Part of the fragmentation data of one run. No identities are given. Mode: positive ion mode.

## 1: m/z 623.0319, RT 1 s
m/z        intensity
=====================
269.9237   58
287.9355   51
289.9314   82
290.9154   51
291.9278   51
329.9497   52
331.9442   167
351.9513   114
353.9479   52
373.9571   59
393.9637   287
395.9601   47
413.9711   180
415.9667   155
455.9825   224
457.9803   73
475.9900   276
477.9856   415
540.0043   988
541.0068   118
558.0157   364
623.0317   1000

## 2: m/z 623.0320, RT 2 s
m/z        intensity
=====================
269.9244   36
289.9313   61
290.9146   40
331.9448   113
333.9404   38
351.9518   74
353.9473   49
393.9638   211
395.9602   40
413.9715   131
415.9675   134
455.9830   186
457.9793   60
475.9901   186
477.9862   345
478.9843   40
540.0037   885
541.0069   87
558.0148   281
623.0320   1000

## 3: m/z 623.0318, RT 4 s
m/z        intensity
=====================
287.9362   36
289.9318   53
290.9163   39
291.9279   39
331.9452   101
351.9510   73
353.9468   51
373.9568   41
393.9642   206
395.9602   40
413.9715   123
415.9659   119
455.9822   163
457.9802   51
475.9898   192
477.9864   342
478.9870   39
540.0042   848
541.0063   105
558.0156   293
623.0320   1000

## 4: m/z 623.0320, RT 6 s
m/z        intensity
=====================
269.9239   40
289.9308   55
290.9161   41
291.9258   40
329.9496   35
331.9440   113
351.9513   68
353.9470   43
373.9574   39
393.9647   192
395.9608   36
413.9707   115
415.9668   118
455.9837   161
457.9796   48
475.9899   180
477.9864   335
478.9863   35
540.0046   847
541.0066   95
558.0156   275
623.0319   1000

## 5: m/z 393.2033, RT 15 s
m/z        intensity
=====================
109.0730   11
229.1290   10
244.0822   7
282.1009   9
324.1152   7
367.1561   7
391.1869   26
393.2028   1000

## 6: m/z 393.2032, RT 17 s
m/z        intensity
=====================
105.0406   15
109.0747   45
119.0585   17
127.0130   16
155.0831   15
173.0951   14
229.1287   75
244.0808   44
256.0792   13
256.1370   11
267.0651   19
282.1001   27
301.0666   11
301.1069   11
322.1364   13
324.1141   50
327.1195   12
350.1311   28
367.1541   46
379.1603   11
391.1861   182
393.2022   1000

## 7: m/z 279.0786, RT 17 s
m/z        intensity
=====================
92.0193    289
95.0308    53
108.0166   630
109.0204   32
110.0323   40
122.0450   103
124.0612   1000
125.0637   63
155.9892   447
156.9925   31
186.0140   277
204.0261   539
205.0291   44
213.0963   210
279.0789   111

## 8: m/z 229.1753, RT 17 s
m/z        intensity
=====================
83.0539    75
86.0287    38
100.0831   1000
101.0871   42
117.1116   76
130.0978   33
156.1152   268
157.1190   40
173.1444   452
174.1481   39
212.1846   42

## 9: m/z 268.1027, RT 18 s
m/z        intensity
=====================
102.0635   31
134.0712   67
137.0585   44
150.0679   90
151.0755   38
152.0488   79
152.0846   667
153.0875   79
154.0280   48
166.1019   39
182.0623   42
186.0930   509
187.0955   77
196.1146   571
197.1175   59
220.1529   37
221.1609   55
222.1336   68
222.1695   205
223.1353   31
223.1725   37
266.1978   1000

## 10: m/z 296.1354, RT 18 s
m/z        intensity
=====================
81.0383    52
98.0307    77
105.0399   70
109.0383   62
109.0741   131
117.0426   53
119.0583   68
126.0042   81
133.0745   53
135.0581   60
137.0724   51
144.0163   96
156.0788   70
172.0518   206
182.1355   77
200.1087   118
212.1115   74
214.1271   1000
215.1306   140
216.1065   141
224.1200   88
225.0824   52

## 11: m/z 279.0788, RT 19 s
m/z        intensity
=====================
65.0046    34
92.0195    286
95.0306    71
108.0166   689
109.0215   39
122.0455   90
124.0612   1000
125.0452   35
125.0641   71
155.9894   384
186.0141   232
204.0260   480
205.0280   38
207.1323   35
213.0973   170
279.0779   114

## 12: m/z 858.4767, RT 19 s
m/z        intensity
=====================
183.1290   288
211.1291   239
298.1655   256
335.1269   266
412.2137   222
422.1624   326
448.2148   248
469.2374   175
518.2263   187
535.2480   226
604.3063   417
615.2856   212
632.3023   640
633.3049   204
717.3961   314
728.3655   394
729.3679   175
745.3898   877
746.3914   373
830.4808   204
841.4515   289
858.4772   1000

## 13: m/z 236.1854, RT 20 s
m/z        intensity
=====================
91.0242    63
94.0340    44
105.0420   55
119.0571   42
120.0545   791
121.0598   65
122.0335   47
122.0705   292
123.0182   46
132.0568   38
134.0732   104
136.0511   53
136.0884   130
164.1207   44
166.0635   41
166.1014   687
167.1078   57
190.1397   251
191.1463   77
192.1194   78
192.1560   126
236.1854   1000

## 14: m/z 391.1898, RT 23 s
m/z        intensity
=====================
91.0231    43
93.0399    41
95.0568    51
96.9988    44
109.0000   63
109.0732   764
110.0768   48
111.0528   61
119.0587   64
127.0124   89
137.0726   86
155.0841   418
156.0885   53
171.0812   59
173.0242   46
173.0963   258
189.0942   41
229.1280   1000
230.1312   99
235.1211   41
299.1392   44
389.2434   984

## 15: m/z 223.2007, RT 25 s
m/z        intensity
=====================
83.0288    271
95.0189    30
105.0400   48
133.0775   34
137.0344   34
150.1037   30
153.1161   1000
154.1184   71
223.2011   860

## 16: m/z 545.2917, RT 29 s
m/z        intensity
=====================
156.0170   63
184.0152   73
185.0227   92
201.0192   162
203.0344   77
251.1476   54
259.0652   170
331.0905   524
332.0939   71
345.1070   35
373.1401   111
387.1565   112
401.1725   85
429.2042   48
459.2160   72
471.2163   1000
472.2198   240
473.2249   49
527.2809   134
528.2852   36
545.2917   260

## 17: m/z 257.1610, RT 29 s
m/z        intensity
=====================
67.0202    71
79.0216    107
81.0379    585
91.0233    77
93.0401    77
95.0557    1000
96.0589    81
119.0590   72
137.1079   84
147.0937   77
165.1056   65
172.0788   55
185.0895   64
200.0785   91
201.1221   80
213.0860   85
214.0933   112
227.0658   81
228.0706   72
229.1170   159
242.0890   96
257.1613   110

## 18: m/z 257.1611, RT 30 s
m/z        intensity
=====================
67.0201    70
69.0365    76
79.0220    118
81.0380    455
93.0405    89
95.0560    1000
96.0589    108
105.0417   57
147.0931   82
185.0876   64
186.0964   84
199.0689   82
200.0776   92
201.1196   91
213.0491   78
213.0862   95
214.0939   72
227.0662   104
229.1176   135
241.0828   162
242.0892   136
257.1613   136

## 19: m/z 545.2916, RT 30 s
m/z        intensity
=====================
157.0250   39
184.0148   54
185.0227   175
201.0189   124
259.0648   49
275.0614   70
331.0906   630
332.0945   90
345.1070   64
373.1394   106
387.1558   130
401.1723   92
429.2047   42
459.2158   69
471.2163   1000
472.2198   229
473.2231   44
527.2803   135
528.2838   38
545.2914   265

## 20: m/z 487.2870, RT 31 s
m/z        intensity
=====================
81.0381    214
95.0557    375
96.9988    170
109.0002   183
109.0735   179
121.0752   227
123.0908   169
127.0135   382
135.0927   390
145.0258   282
147.0939   259
149.1096   280
153.1050   186
165.1066   187
183.1182   161
233.1747   166
251.1862   607
257.1608   820
285.1584   227
325.2278   1000
326.2314   208
401.2105   220

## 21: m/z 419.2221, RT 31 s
m/z        intensity
=====================
81.0379    77
83.0183    33
95.0560    176
127.0135   30
135.0927   40
137.1084   54
147.0938   125
165.1063   123
183.1185   110
199.1145   40
201.1307   53
257.1611   1000
258.1648   165
327.1714   53
401.2115   32

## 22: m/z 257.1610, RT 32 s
m/z        intensity
=====================
67.0202    124
69.0359    63
79.0220    149
81.0381    572
82.0420    32
83.0543    40
91.0243    75
93.0401    82
95.0558    1000
96.0593    63
105.0414   67
107.0568   32
119.0590   52
121.0758   34
135.0916   34
137.1086   51
147.0943   86
165.1068   41
200.0760   32
241.0822   35
242.0888   31
257.1607   143

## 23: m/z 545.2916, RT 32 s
m/z        intensity
=====================
185.0226   95
201.0192   74
275.0612   46
331.0911   333
332.0949   46
345.1068   34
373.1399   54
387.1565   63
401.1720   53
459.2162   42
471.2165   1000
472.2202   245
473.2225   47
527.2814   96
545.2915   184

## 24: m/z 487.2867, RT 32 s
m/z        intensity
=====================
81.0381    168
84.9972    146
95.0561    272
107.0579   132
109.0732   170
121.0752   197
127.0138   394
129.0291   143
135.0923   294
145.0265   291
147.0940   154
149.1099   267
153.1046   121
165.1064   124
183.1190   147
233.1749   177
251.1861   501
257.1612   618
285.1583   205
325.2278   1000
326.2317   229
401.2097   132

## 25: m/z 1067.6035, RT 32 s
m/z        intensity
=====================
471.2172   142
472.2194   31
545.2920   1000
546.2955   267
547.2978   55

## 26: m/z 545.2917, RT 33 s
m/z        intensity
=====================
157.0249   37
184.0148   50
185.0225   193
201.0193   130
275.0608   64
301.0796   33
331.0909   329
332.0940   50
345.1067   47
373.1396   52
387.1559   41
401.1726   56
443.1841   244
444.1884   56
471.2166   1000
472.2197   244
473.2216   44
527.2807   121
528.2836   35
545.2918   213

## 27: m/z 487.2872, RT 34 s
m/z        intensity
=====================
81.0017    141
81.0380    128
84.9972    156
95.0558    239
96.9988    129
109.0731   354
121.0751   190
127.0136   475
135.0921   203
139.0880   181
145.0262   309
149.1098   130
155.0844   194
205.1777   125
229.1278   349
233.1758   191
251.1861   385
257.1264   133
257.1604   347
325.2277   1000
326.2312   202
373.1772   181

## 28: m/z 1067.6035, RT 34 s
m/z        intensity
=====================
443.1841   113
471.2172   38
545.2916   1000
546.2947   279
547.2975   57

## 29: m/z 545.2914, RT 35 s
m/z        intensity
=====================
157.0248   31
184.0146   32
185.0229   148
201.0189   88
275.0614   51
331.0907   186
345.1065   32
373.1387   38
431.1829   38
443.1841   1000
444.1879   231
445.1913   43
471.2166   166
472.2209   42
527.2806   90
545.2920   180

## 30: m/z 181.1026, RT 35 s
m/z        intensity
=====================
79.0224    186
81.0379    86
91.0243    452
93.0399    556
95.0558    205
105.0417   498
107.0575   1000
108.0616   91
111.0174   78
119.0588   371
120.0651   70
121.0393   203
121.0749   464
130.0520   134
135.0927   855
136.0956   99
139.0520   104
145.0771   315
148.0645   80
163.0905   502
164.0940   88
181.1012   408

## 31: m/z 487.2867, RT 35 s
m/z        intensity
=====================
84.9967    213
97.0721    157
107.0574   168
109.0002   166
109.0741   581
121.0752   212
125.0710   200
127.0136   460
135.0927   181
139.0876   339
145.0254   420
155.0839   453
173.0981   163
205.1766   167
211.1165   198
227.1106   237
229.1278   842
251.1860   248
257.1248   341
325.2274   1000
326.2309   173
373.1789   414

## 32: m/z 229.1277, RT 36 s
m/z        intensity
=====================
67.0209    322
72.0466    68
79.0215    99
81.0378    334
91.0230    109
92.0269    59
93.0417    133
103.0114   56
107.0574   123
109.0733   1000
117.0436   73
119.0597   132
123.0543   55
129.0412   50
132.0768   58
137.0729   75
141.0486   66
155.0838   207
197.0238   117
211.0421   155
212.0494   348
213.0508   56

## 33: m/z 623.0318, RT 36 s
m/z        intensity
=====================
269.9235   40
287.9362   38
289.9323   66
331.9452   113
333.9391   38
351.9514   71
353.9472   39
373.9581   38
393.9640   199
395.9600   42
413.9716   121
415.9677   120
455.9831   177
457.9778   56
475.9907   201
477.9855   337
478.9849   39
540.0045   858
541.0073   95
558.0148   278
623.0318   1000

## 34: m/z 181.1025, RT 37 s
m/z        intensity
=====================
77.0050    89
79.0220    189
81.0373    106
91.0239    383
93.0401    571
95.0192    107
95.0560    203
97.9389    160
105.0423   483
106.0475   89
107.0577   1000
113.9352   134
119.0574   188
121.0403   227
121.0748   485
130.0519   148
135.0579   90
135.0926   731
139.0525   212
145.0779   262
163.0896   341
181.1034   341

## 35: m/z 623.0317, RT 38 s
m/z        intensity
=====================
287.9352   35
289.9325   65
290.9160   37
329.9481   35
331.9446   98
333.9395   35
351.9522   77
353.9490   37
373.9561   37
393.9645   190
395.9602   39
413.9710   126
415.9672   124
455.9835   167
457.9797   59
475.9900   199
477.9858   330
540.0045   880
541.0070   96
558.0153   276
559.0189   40
623.0317   1000

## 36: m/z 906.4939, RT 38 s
m/z        intensity
=====================
100.0824   122
116.0437   186
156.0797   80
182.0984   76
243.1553   435
282.2299   82
287.1272   82
326.2240   183
369.1050   203
372.1845   842
373.1897   130
409.3362   428
410.3405   106
453.3274   815
454.1596   1000
454.3300   219
455.1630   220
456.1606   85
470.3526   70
544.3705   135
779.3909   70
906.4937   203

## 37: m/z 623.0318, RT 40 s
m/z        intensity
=====================
269.9252   35
287.9364   41
289.9315   55
329.9475   35
331.9444   102
333.9409   35
351.9511   69
353.9471   37
393.9643   206
413.9714   121
415.9669   118
455.9832   154
457.9789   51
475.9904   188
477.9859   324
540.0037   825
541.0070   80
558.0151   275
623.0315   1000

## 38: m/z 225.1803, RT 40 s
m/z        intensity
=====================
61.0047    44
69.0371    21
83.0540    252
95.0194    33
100.0833   178
143.0938   701
144.0977   77
225.1799   1000

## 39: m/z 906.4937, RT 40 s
m/z        intensity
=====================
100.0833   175
116.0441   156
156.0803   94
243.1555   528
244.1584   108
282.2303   108
326.2222   146
354.1729   99
369.1037   186
372.1846   880
373.1872   224
409.3374   487
410.3389   114
453.3274   855
454.1597   1000
454.3315   186
455.1629   204
456.1615   74
471.3396   98
544.3748   130
779.3912   77
906.4911   216

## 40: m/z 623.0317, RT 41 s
m/z        intensity
=====================
269.9240   40
289.9316   59
290.9169   37
331.9452   94
351.9526   70
353.9469   36
373.9576   36
393.9646   187
413.9711   111
415.9680   127
455.9833   162
457.9785   49
475.9901   192
477.9859   277
540.0040   834
541.0073   100
558.0153   254
623.0316   1000

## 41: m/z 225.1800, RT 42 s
m/z        intensity
=====================
72.9027    35
81.0374    32
83.0540    216
95.0175    35
100.0825   73
107.0573   31
143.0947   759
144.1007   32
225.1799   1000

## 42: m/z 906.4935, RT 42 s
m/z        intensity
=====================
100.0839   146
116.0442   177
156.0794   76
243.1559   477
269.1164   72
287.1296   92
326.2234   149
351.0932   74
354.1729   69
369.1047   185
372.1847   806
373.1869   214
409.3358   401
410.3394   103
453.3273   732
454.1595   1000
454.3312   198
455.1645   214
470.3532   86
471.3429   69
544.3744   121
906.4926   160

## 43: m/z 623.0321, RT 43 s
m/z        intensity
=====================
269.9235   40
289.9321   64
290.9162   45
311.9366   37
331.9443   109
333.9408   39
351.9520   89
353.9483   46
373.9573   42
393.9642   218
395.9604   42
413.9709   134
415.9678   126
455.9839   168
457.9806   56
475.9897   210
477.9859   354
478.9852   39
540.0045   914
541.0063   99
558.0154   314
623.0315   1000

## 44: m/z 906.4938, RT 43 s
m/z        intensity
=====================
100.0834   190
116.0445   181
156.0800   89
182.0985   110
243.1557   496
282.2305   79
287.1276   127
326.2238   200
351.0961   79
369.1038   175
372.1848   804
373.1877   204
409.3371   444
410.3401   123
453.3284   861
454.1607   1000
454.3321   214
455.1611   223
470.3568   91
544.3677   110
779.3864   69
906.5009   171

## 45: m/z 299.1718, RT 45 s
m/z        intensity
=====================
79.0223    95
83.0161    80
91.0238    110
93.0382    91
95.0552    109
105.0422   109
109.0790   77
121.0749   98
123.0181   472
123.0907   64
125.0332   59
133.0387   92
135.0562   95
137.0370   77
149.1096   58
157.0779   52
161.1083   118
189.1092   75
197.1120   85
241.0685   58
297.2782   82
299.1719   1000

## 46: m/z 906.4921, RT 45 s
m/z        intensity
=====================
100.0835   223
116.0443   155
156.0786   162
243.1555   616
244.1595   113
282.2282   112
287.1314   120
326.2223   184
351.0934   134
369.1057   212
370.1083   118
372.1846   938
373.1872   276
409.3368   437
410.3342   114
453.3279   866
454.1612   1000
454.3285   254
455.1642   201
456.1569   130
544.3693   124
906.4949   274

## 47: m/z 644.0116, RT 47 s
m/z        intensity
=====================
189.0715   252
197.1061   215
325.1659   274
338.1792   265
353.1862   265
537.2520   321
565.2365   747
566.2480   258
583.2537   311
584.2599   620
593.2410   651
597.2658   467
611.2535   255
612.2589   224
625.2640   1000
626.2671   554
644.0111   772

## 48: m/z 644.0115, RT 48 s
m/z        intensity
=====================
197.0604   120
229.0643   117
315.1316   123
321.1617   113
337.2002   134
519.2257   125
533.2239   216
565.2336   400
583.2599   247
584.2553   298
593.2455   271
602.0295   158
611.2657   178
612.2490   123
622.0261   127
625.2683   1000
626.2688   302
641.2729   148
641.3868   117
644.0145   314

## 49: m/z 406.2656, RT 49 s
m/z        intensity
=====================
88.0465    57
120.0750   165
231.0928   48
273.1122   53
275.1036   41
338.2595   1000
339.2639   176
352.2766   400
353.2800   45
370.2911   33
374.2385   168
376.2368   38
388.2546   40

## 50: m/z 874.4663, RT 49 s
m/z        intensity
=====================
116.0444   239
193.1394   109
269.1153   306
278.1953   204
287.1254   212
308.2100   303
325.2403   340
326.2258   369
327.2283   146
354.1723   291
357.1732   343
369.1032   1000
370.1118   147
372.1841   254
454.1583   641
455.1585   115
506.3568   153
524.3633   103
679.4099   103
680.4137   158
761.3859   231
762.3865   152

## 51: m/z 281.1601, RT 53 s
m/z        intensity
=====================
79.0211    128
91.0239    96
93.0385    84
95.0564    156
107.0574   172
109.0751   113
112.0857   91
121.0747   128
137.0735   96
140.0829   118
149.0709   82
154.1001   100
194.1728   86
205.1397   195
207.0815   1000
208.0850   127
222.1685   375
223.1688   96
229.0586   152
240.1812   897
241.1844   107
279.1154   110

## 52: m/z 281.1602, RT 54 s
m/z        intensity
=====================
79.0224    96
81.0390    66
93.0399    194
95.0558    196
107.0581   199
109.0732   64
111.0544   60
121.0746   104
131.0624   63
135.0916   95
140.0829   81
149.0704   78
154.1021   55
177.1434   82
205.1399   73
207.0813   771
217.0615   68
222.1686   290
223.1721   98
229.0602   169
240.1808   1000
279.1167   83

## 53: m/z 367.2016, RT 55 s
m/z        intensity
=====================
81.0382    62
110.0718   44
123.0876   44
149.1102   78
161.0347   98
166.1380   128
169.0275   46
179.0503   45
183.1657   1000
184.1507   228
185.1501   49
193.0369   44
207.0843   127
215.0700   57
233.0790   78
239.0201   43
247.0720   45
257.0359   85
333.1505   59
349.3118   739
350.3211   188
351.1602   54

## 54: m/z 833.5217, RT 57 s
m/z        intensity
=====================
392.2696   32
428.2485   1000
429.2522   230
430.2466   269
431.2501   55

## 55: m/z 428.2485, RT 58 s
m/z        intensity
=====================
269.0576   15
387.2311   27
392.2702   449
393.2728   109
394.2774   23
410.2353   19
428.2485   1000

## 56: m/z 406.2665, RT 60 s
m/z        intensity
=====================
88.0445    103
95.0564    82
102.0620   77
120.0754   230
121.0742   114
133.0793   72
320.2467   195
334.1880   88
338.2604   85
356.2289   623
357.2307   115
358.2236   181
359.2244   60
370.2422   333
371.2479   106
372.2415   58
374.2388   1000
375.2437   209
376.2322   236
388.2523   455
389.2533   128
390.2560   184

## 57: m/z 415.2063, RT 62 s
m/z        intensity
=====================
107.0571   91
119.0592   1000
120.0626   62
133.0398   60
135.0561   107
169.0247   33
171.0055   284
186.0304   127
227.0726   31
239.1120   117
255.1065   63
311.1353   252
312.1391   35

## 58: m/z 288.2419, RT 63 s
m/z        intensity
=====================
70.0317    95
88.0451    522
106.0581   1000
107.0609   68
109.0385   49
109.0734   73
123.0903   48
226.2009   59
227.1848   777
228.1901   88
229.1917   34
270.2308   207
271.2339   51

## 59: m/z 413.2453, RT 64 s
m/z        intensity
=====================
91.0252    32
107.0574   82
119.0589   956
120.0625   99
133.0405   34
135.0560   151
169.0253   45
171.0057   365
186.0306   182
239.1097   159
240.1190   34
255.1051   94
311.1353   1000
312.1411   154
411.2245   74
413.2459   55

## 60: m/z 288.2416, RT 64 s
m/z        intensity
=====================
70.0310    82
88.0452    342
95.0565    87
105.0394   37
106.0585   1000
107.0633   33
109.0732   71
138.9827   36
226.2016   38
227.1842   679
228.1895   95
270.2297   255

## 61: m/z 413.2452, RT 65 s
m/z        intensity
=====================
107.0563   31
119.0587   259
133.0395   31
135.0543   52
171.0060   108
186.0321   91
255.1065   37
311.1360   1000
312.1385   135
413.2420   32

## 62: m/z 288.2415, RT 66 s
m/z        intensity
=====================
70.0313    123
71.0358    32
81.0375    35
88.0448    413
88.0805    60
95.0559    98
97.0722    49
106.0582   1000
107.0604   97
109.0736   61
123.0909   36
124.0865   38
133.0768   39
152.0896   31
170.0942   45
212.1826   38
226.2025   42
227.1855   697
228.1884   58
270.2301   165

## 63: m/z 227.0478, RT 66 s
m/z        intensity
=====================
80.0172    29
92.0193    30
93.0261    23
108.9827   43
118.0276   22
123.9958   303
124.9992   23
125.9925   17
134.9901   22
141.9928   18
148.9947   108
150.0014   33
151.0091   12
194.0649   39
195.0663   12
199.0240   11
200.0348   33
227.0474   1000

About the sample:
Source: Lyngbya sp.
Mass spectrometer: impact HD
Shrimp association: shrimp
Setting: Papua New Guinea
Material: cyanobacterial biomass
Latitude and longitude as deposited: 4.27 S, 152.34 E
Extract: dichloromethane-methanol (2:1)
Dataset: Moorena bouillonii extracts
Repository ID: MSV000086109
